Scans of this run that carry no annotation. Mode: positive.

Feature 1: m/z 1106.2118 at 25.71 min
mass_to_charge 554.6130 | intensity 50; mass_to_charge 553.6099 | intensity 100; mass_to_charge 552.6067 | intensity 51; mass_to_charge 297.3341 | intensity 4; mass_to_charge 296.3307 | intensity 5

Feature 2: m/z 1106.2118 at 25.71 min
mass_to_charge 554.6465 | intensity 47; mass_to_charge 553.6505 | intensity 100; mass_to_charge 552.6617 | intensity 49

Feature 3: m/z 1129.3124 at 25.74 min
mass_to_charge 1112.1335 | intensity 90; mass_to_charge 1111.1335 | intensity 80; mass_to_charge 1094.3438 | intensity 21; mass_to_charge 504.1295 | intensity 23; mass_to_charge 503.0716 | intensity 24; mass_to_charge 430.1269 | intensity 44; mass_to_charge 429.1769 | intensity 91; mass_to_charge 356.1019 | intensity 66; mass_to_charge 355.1156 | intensity 100; mass_to_charge 341.0479 | intensity 26; mass_to_charge 324.9887 | intensity 19; mass_to_charge 282.0063 | intensity 22; mass_to_charge 281.0102 | intensity 52; mass_to_charge 267.1251 | intensity 18

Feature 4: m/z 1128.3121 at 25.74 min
mass_to_charge 1111.0206 | intensity 32; mass_to_charge 1109.9586 | intensity 64; mass_to_charge 1096.1212 | intensity 6; mass_to_charge 1094.8135 | intensity 5; mass_to_charge 1059.7917 | intensity 5; mass_to_charge 849.6830 | intensity 4; mass_to_charge 503.0751 | intensity 27; mass_to_charge 489.1300 | intensity 4; mass_to_charge 429.0197 | intensity 100; mass_to_charge 354.9529 | intensity 85; mass_to_charge 341.0460 | intensity 33; mass_to_charge 324.9943 | intensity 7; mass_to_charge 281.0206 | intensity 29; mass_to_charge 266.9720 | intensity 10

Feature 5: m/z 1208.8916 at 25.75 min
mass_to_charge 1191.7985 | intensity 12; mass_to_charge 1190.9304 | intensity 100; mass_to_charge 1181.2478 | intensity 3; mass_to_charge 1176.9698 | intensity 6; mass_to_charge 1172.7518 | intensity 6; mass_to_charge 1166.3749 | intensity 3; mass_to_charge 1132.8993 | intensity 6; mass_to_charge 954.7295 | intensity 4; mass_to_charge 941.7837 | intensity 4; mass_to_charge 853.7956 | intensity 11; mass_to_charge 835.7500 | intensity 44; mass_to_charge 780.5788 | intensity 5; mass_to_charge 664.5765 | intensity 9; mass_to_charge 646.5948 | intensity 3

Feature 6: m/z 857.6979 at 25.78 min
mass_to_charge 839.8802 | intensity 72; mass_to_charge 839.1412 | intensity 9; mass_to_charge 821.7591 | intensity 6; mass_to_charge 634.5998 | intensity 7; mass_to_charge 633.5768 | intensity 42; mass_to_charge 615.6103 | intensity 6; mass_to_charge 603.6130 | intensity 83; mass_to_charge 601.5811 | intensity 13; mass_to_charge 579.2769 | intensity 6; mass_to_charge 575.5693 | intensity 100; mass_to_charge 573.5852 | intensity 12; mass_to_charge 529.5937 | intensity 8; mass_to_charge 501.5330 | intensity 5; mass_to_charge 349.2282 | intensity 7

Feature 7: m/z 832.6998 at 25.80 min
mass_to_charge 814.8024 | intensity 46; mass_to_charge 814.6005 | intensity 7; mass_to_charge 796.7949 | intensity 12; mass_to_charge 658.1332 | intensity 6; mass_to_charge 396.9391 | intensity 5; mass_to_charge 388.9249 | intensity 6; mass_to_charge 296.3302 | intensity 35; mass_to_charge 288.2520 | intensity 36; mass_to_charge 272.2569 | intensity 33; mass_to_charge 242.2472 | intensity 100; mass_to_charge 222.1148 | intensity 6; mass_to_charge 184.0734 | intensity 18; mass_to_charge 135.1164 | intensity 6; mass_to_charge 95.0199 | intensity 5

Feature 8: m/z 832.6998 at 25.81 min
mass_to_charge 815.6583 | intensity 9; mass_to_charge 814.7776 | intensity 100; mass_to_charge 800.8755 | intensity 3; mass_to_charge 797.7300 | intensity 3; mass_to_charge 796.7266 | intensity 6; mass_to_charge 578.7006 | intensity 3; mass_to_charge 576.5601 | intensity 4; mass_to_charge 566.4792 | intensity 2; mass_to_charge 548.5482 | intensity 2; mass_to_charge 401.4036 | intensity 3; mass_to_charge 397.3574 | intensity 15; mass_to_charge 288.2768 | intensity 2; mass_to_charge 272.2934 | intensity 9; mass_to_charge 242.2345 | intensity 3

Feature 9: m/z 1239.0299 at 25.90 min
mass_to_charge 1239.0162 | intensity 82; mass_to_charge 1222.0867 | intensity 14; mass_to_charge 1220.9896 | intensity 100; mass_to_charge 1206.8959 | intensity 8; mass_to_charge 1202.9116 | intensity 18; mass_to_charge 1023.9830 | intensity 15; mass_to_charge 1023.3177 | intensity 8; mass_to_charge 807.0944 | intensity 7; mass_to_charge 793.6984 | intensity 9; mass_to_charge 609.6378 | intensity 12; mass_to_charge 595.4180 | intensity 14; mass_to_charge 411.1334 | intensity 30; mass_to_charge 397.1639 | intensity 16; mass_to_charge 379.2419 | intensity 11

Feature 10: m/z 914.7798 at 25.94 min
mass_to_charge 897.7983 | intensity 100; mass_to_charge 896.9034 | intensity 30; mass_to_charge 879.7745 | intensity 50; mass_to_charge 643.5989 | intensity 10; mass_to_charge 621.6056 | intensity 6; mass_to_charge 619.5880 | intensity 22; mass_to_charge 617.6472 | intensity 21; mass_to_charge 615.5276 | intensity 25; mass_to_charge 601.5834 | intensity 16; mass_to_charge 599.5743 | intensity 13; mass_to_charge 597.6060 | intensity 6; mass_to_charge 595.5081 | intensity 98; mass_to_charge 593.5173 | intensity 9; mass_to_charge 311.2060 | intensity 12

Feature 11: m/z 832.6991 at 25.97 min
mass_to_charge 815.7795 | intensity 9; mass_to_charge 814.8339 | intensity 100; mass_to_charge 804.7577 | intensity 2; mass_to_charge 800.9431 | intensity 7; mass_to_charge 800.0880 | intensity 3; mass_to_charge 796.8142 | intensity 5; mass_to_charge 578.5921 | intensity 2; mass_to_charge 576.5954 | intensity 3; mass_to_charge 566.4448 | intensity 4; mass_to_charge 565.4138 | intensity 3; mass_to_charge 554.3760 | intensity 7; mass_to_charge 553.3942 | intensity 8; mass_to_charge 397.4445 | intensity 2; mass_to_charge 272.2347 | intensity 5

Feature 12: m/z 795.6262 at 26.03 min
mass_to_charge 778.6644 | intensity 6; mass_to_charge 777.7092 | intensity 100; mass_to_charge 764.8016 | intensity 11; mass_to_charge 763.6831 | intensity 23; mass_to_charge 759.7966 | intensity 8; mass_to_charge 739.5829 | intensity 7; mass_to_charge 735.7866 | intensity 7; mass_to_charge 713.7042 | intensity 9; mass_to_charge 699.6545 | intensity 7; mass_to_charge 671.6165 | intensity 7; mass_to_charge 599.6021 | intensity 10; mass_to_charge 585.4390 | intensity 8; mass_to_charge 543.5918 | intensity 8; mass_to_charge 197.0292 | intensity 50

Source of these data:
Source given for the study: soil microbial community
Instrument: LTQ Orbitrap Velos Pro
Study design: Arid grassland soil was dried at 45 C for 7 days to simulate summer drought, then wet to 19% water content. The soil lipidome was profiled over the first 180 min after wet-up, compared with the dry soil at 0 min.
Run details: material: arid grassland soil; time: 180 min after wet-up; method: LC-MS/MS positive mode, reversed-phase lipidomics; treatment: rewetting with water to 19% gravimetric water
Dataset: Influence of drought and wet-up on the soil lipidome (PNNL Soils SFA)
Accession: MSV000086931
